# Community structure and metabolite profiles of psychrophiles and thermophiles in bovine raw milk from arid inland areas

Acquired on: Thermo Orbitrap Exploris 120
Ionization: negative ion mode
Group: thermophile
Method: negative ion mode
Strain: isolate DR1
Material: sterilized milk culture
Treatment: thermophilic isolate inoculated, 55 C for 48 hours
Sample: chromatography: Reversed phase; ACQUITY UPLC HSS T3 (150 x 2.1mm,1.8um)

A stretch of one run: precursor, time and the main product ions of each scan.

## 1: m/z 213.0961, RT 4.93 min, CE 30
62.0297 = 17 / 84.9759 = 37 / 103.9072 = 15 / 108.0008 = 18 / 127.1139 = 27 / 177.9044 = 25 / 213.0967 = 100

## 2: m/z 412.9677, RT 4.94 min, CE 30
118.9937 = 13 / 163.0405 = 32 / 168.9901 = 100 / 193.0515 = 55 / 218.9877 = 19 / 248.0661 = 10

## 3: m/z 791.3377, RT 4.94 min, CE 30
85.0299 = 71 / 103.0410 = 100 / 214.9100 = 32 / 225.9733 = 34 / 255.0528 = 28 / 367.8116 = 33 / 472.0155 = 31 / 523.7415 = 30

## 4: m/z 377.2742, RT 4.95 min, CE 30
53.4466 = 51 / 72.3104 = 42 / 75.3371 = 46 / 82.4403 = 45 / 102.1686 = 40 / 116.9292 = 100 / 305.9165 = 51

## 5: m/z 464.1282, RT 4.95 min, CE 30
54.9142 = 75 / 61.9887 = 100 / 200.7630 = 72 / 360.6880 = 78 / 391.9946 = 94

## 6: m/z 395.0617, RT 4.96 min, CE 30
92.0245 = 93 / 100.8587 = 98 / 107.0169 = 85 / 136.0811 = 88 / 218.9393 = 100 / 346.0422 = 97

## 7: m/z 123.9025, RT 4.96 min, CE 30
58.8311 = 5 / 61.9787 = 5 / 65.5175 = 5 / 71.2238 = 5 / 71.6630 = 5 / 71.8514 = 5 / 123.9026 = 100

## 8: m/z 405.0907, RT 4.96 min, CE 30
106.9311 = 36 / 149.8863 = 35 / 226.9882 = 76 / 249.2544 = 38 / 269.0345 = 100 / 344.9859 = 43

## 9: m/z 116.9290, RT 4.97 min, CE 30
73.0299 = 1 / 99.9262 = 2 / 116.9291 = 100

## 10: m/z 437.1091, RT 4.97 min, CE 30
78.6549 = 100 / 105.1036 = 100 / 105.1121 = 94 / 161.5713 = 88 / 169.7812 = 93 / 208.4779 = 87

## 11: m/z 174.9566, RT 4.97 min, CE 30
44.9984 = 22 / 112.0486 = 5 / 118.9669 = 7 / 130.0598 = 6 / 146.9618 = 100 / 174.9569 = 8

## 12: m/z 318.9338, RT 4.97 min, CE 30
57.0420 = 13 / 116.9296 = 35 / 274.9442 = 100 / 318.9335 = 17

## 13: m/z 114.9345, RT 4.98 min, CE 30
43.1392 = 3 / 47.8064 = 3 / 88.4817 = 3 / 90.2303 = 3 / 114.9347 = 100

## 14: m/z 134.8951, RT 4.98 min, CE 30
134.0478 = 3 / 134.8677 = 6 / 134.8952 = 100 / 134.9170 = 1 / 134.9221 = 1 / 134.9397 = 1 / 135.0317 = 1 / 135.0463 = 1

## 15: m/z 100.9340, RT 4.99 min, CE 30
57.0348 = 1 / 59.0141 = 2 / 73.0298 = 6 / 100.9341 = 100

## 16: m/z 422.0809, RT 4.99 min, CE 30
54.2319 = 39 / 61.9885 = 100 / 69.9791 = 40 / 80.1085 = 40 / 98.6192 = 41 / 118.4992 = 38 / 152.5337 = 36

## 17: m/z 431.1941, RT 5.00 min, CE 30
116.9289 = 51 / 140.9227 = 22 / 178.9118 = 35 / 219.2360 = 23 / 431.1939 = 100

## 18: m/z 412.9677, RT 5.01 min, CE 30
51.2844 = 83 / 55.2834 = 97 / 63.1918 = 90 / 65.1075 = 100 / 69.1156 = 97 / 69.8374 = 82 / 72.1624 = 87 / 76.5303 = 85 / 120.5241 = 93 / 392.3233 = 100

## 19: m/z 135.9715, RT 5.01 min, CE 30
59.9674 = 9 / 91.9672 = 9 / 99.9271 = 10 / 116.0566 = 9 / 129.0298 = 10 / 135.9715 = 100

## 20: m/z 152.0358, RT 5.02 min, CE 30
122.0380 = 6 / 152.0360 = 100

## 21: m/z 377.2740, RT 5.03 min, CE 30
60.1233 = 65 / 70.3634 = 81 / 97.4941 = 74 / 114.2402 = 100 / 116.9285 = 87 / 267.3311 = 77 / 290.8901 = 76

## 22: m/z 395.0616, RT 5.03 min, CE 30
52.7056 = 95 / 75.8523 = 83 / 102.8753 = 100 / 154.7464 = 94 / 227.6338 = 100

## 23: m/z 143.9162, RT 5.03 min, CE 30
59.0561 = 7 / 99.9262 = 100 / 100.9266 = 9 / 100.9346 = 23 / 121.8431 = 6 / 139.8847 = 7 / 143.9165 = 28

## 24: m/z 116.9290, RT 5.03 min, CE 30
73.0297 = 1 / 99.9261 = 2 / 116.9290 = 100

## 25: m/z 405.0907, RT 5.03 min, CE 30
61.9394 = 34 / 226.9883 = 100 / 244.2938 = 38 / 269.0351 = 72 / 347.2731 = 32 / 349.1997 = 29 / 369.2811 = 32

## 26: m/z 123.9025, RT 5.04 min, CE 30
81.1018 = 6 / 94.0301 = 11 / 123.9024 = 100

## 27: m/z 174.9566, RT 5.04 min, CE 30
44.9984 = 20 / 112.0490 = 6 / 118.9666 = 7 / 130.0598 = 6 / 146.9618 = 100 / 174.9570 = 8

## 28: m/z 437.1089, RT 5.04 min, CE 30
74.7920 = 97 / 80.9982 = 92 / 166.1793 = 100 / 218.3128 = 99

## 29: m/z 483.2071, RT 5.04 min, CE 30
73.2479 = 19 / 104.2503 = 19 / 239.1115 = 100 / 333.6985 = 20 / 431.0321 = 18

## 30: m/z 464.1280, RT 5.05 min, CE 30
61.9888 = 100 / 76.0789 = 33 / 108.0921 = 37 / 163.8867 = 34

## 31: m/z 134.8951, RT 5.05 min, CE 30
134.0479 = 3 / 134.8680 = 5 / 134.8952 = 100 / 134.9221 = 1 / 134.9394 = 1 / 135.0318 = 1 / 135.0464 = 1

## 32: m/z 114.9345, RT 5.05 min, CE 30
71.0145 = 4 / 82.9129 = 4 / 114.9346 = 100

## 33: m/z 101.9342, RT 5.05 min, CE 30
55.0187 = 8 / 59.0142 = 14 / 73.0300 = 33 / 101.9342 = 100

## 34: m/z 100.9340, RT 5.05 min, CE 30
57.0348 = 1 / 59.0140 = 2 / 73.0298 = 7 / 100.9340 = 100

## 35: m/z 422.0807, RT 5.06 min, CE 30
52.4992 = 41 / 58.9206 = 42 / 61.9888 = 100 / 66.6666 = 49 / 76.1915 = 41 / 83.1489 = 42 / 93.8348 = 41 / 96.8354 = 39 / 154.7455 = 45 / 227.6311 = 42 / 343.9549 = 45 / 418.6116 = 45

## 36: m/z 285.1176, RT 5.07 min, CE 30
55.9983 = 3 / 141.8977 = 4 / 240.0078 = 3 / 285.1177 = 100

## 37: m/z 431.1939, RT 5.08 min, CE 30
116.9285 = 18 / 178.9128 = 22 / 286.6884 = 13 / 413.1816 = 18 / 431.1935 = 100

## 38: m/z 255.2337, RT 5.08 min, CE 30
149.9765 = 12 / 255.2339 = 100

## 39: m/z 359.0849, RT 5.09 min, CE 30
70.7669 = 14 / 81.4296 = 13 / 191.2140 = 15 / 226.9867 = 100 / 269.0363 = 70

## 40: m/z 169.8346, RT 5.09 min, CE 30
46.9821 = 12 / 125.0250 = 100 / 132.8685 = 19 / 134.8659 = 41 / 149.1807 = 16 / 158.2075 = 12

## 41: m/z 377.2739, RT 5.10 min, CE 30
63.3014 = 51 / 116.9289 = 100 / 135.4507 = 51

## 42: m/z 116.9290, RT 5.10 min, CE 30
73.0299 = 1 / 99.9261 = 2 / 116.9291 = 100

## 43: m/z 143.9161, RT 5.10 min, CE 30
99.9263 = 100 / 100.9344 = 22 / 140.1841 = 7 / 143.9166 = 34

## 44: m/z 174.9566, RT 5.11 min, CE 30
44.9984 = 21 / 112.0487 = 6 / 118.9669 = 9 / 130.0596 = 8 / 146.9618 = 100 / 174.9566 = 7

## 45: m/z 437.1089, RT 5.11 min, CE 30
58.9346 = 51 / 149.1012 = 50 / 158.8022 = 52 / 269.0364 = 100 / 290.7417 = 59 / 369.1874 = 48

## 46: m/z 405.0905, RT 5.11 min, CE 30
66.9457 = 43 / 139.8766 = 48 / 154.9940 = 45 / 226.9881 = 100 / 269.0351 = 89 / 317.0499 = 52

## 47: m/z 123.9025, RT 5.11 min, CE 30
93.9366 = 7 / 94.0302 = 7 / 107.0809 = 6 / 123.9027 = 100

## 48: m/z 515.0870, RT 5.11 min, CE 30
65.0596 = 14 / 191.7681 = 13 / 347.0121 = 100 / 461.1011 = 17

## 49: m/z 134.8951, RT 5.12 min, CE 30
134.0478 = 2 / 134.8677 = 6 / 134.8952 = 100 / 134.9168 = 1 / 134.9221 = 1 / 134.9396 = 1 / 135.0317 = 1 / 135.0461 = 1

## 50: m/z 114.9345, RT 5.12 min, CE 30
40.7992 = 3 / 63.1248 = 3 / 71.0143 = 3 / 114.9347 = 100

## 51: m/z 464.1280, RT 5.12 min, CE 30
61.9887 = 100 / 132.4971 = 25 / 222.3562 = 25
